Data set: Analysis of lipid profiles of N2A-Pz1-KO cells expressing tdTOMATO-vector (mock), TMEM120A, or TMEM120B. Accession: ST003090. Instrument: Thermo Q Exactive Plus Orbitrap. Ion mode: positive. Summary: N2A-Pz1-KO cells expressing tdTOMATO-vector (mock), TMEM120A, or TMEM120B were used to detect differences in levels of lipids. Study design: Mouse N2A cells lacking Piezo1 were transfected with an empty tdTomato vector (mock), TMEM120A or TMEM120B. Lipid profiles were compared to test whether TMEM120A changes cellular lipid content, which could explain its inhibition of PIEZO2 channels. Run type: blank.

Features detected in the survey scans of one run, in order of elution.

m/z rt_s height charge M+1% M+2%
554.9046 516 3.7e4 - - -
596.9429 516 3.7e4 - - -
338.2318 516 3.4e4 - - -
331.0014 516 2.9e4 - - -
599.9404 516 2.7e4 - - -
394.2426 516 2.5e4 - - -
417.2456 517 5.4e4 - - -
380.3361 517 3.7e4 - - -
436.8783 517 3.6e4 - - -
311.2573 517 3.3e4 - - -
372.9120 517 3.2e4 - - -
352.3203 517 3.0e4 - - -
433.8877 517 2.4e4 - - -
492.4038 517 2.1e4 - - -
372.2738 517 1.8e4 - - -
332.9936 517 4.0e4 - - -
331.1686 517 2.4e4 - - -
303.1409 517 2.3e4 - - -
302.2319 517 1.9e4 - - -
723.5067 517 1.8e4 - - -
515.4232 518 5.3e4 - - -
349.1405 518 2.8e4 - - -
310.2298 518 2.7e4 - - -
309.1818 518 2.3e4 - - -
305.2099 518 2.1e4 - - -
323.2978 518 5.1e4 - - -
531.8883 518 4.9e4 - - -
330.2090 518 3.2e4 - - -
310.2217 518 2.9e4 - - -
400.3412 518 2.6e4 - - -
406.3881 519 4.1e4 - - -
341.2290 519 3.4e4 - - -
333.1453 519 3.1e4 - - -
477.9423 519 2.9e4 - - -
374.2894 519 2.5e4 - - -
353.1506 519 2.3e4 - - -
334.2945 519 2.2e4 - - -
361.2962 519 2.0e4 - - -
326.3048 519 1.9e4 - - -
386.9063 519 1.7e4 - - -
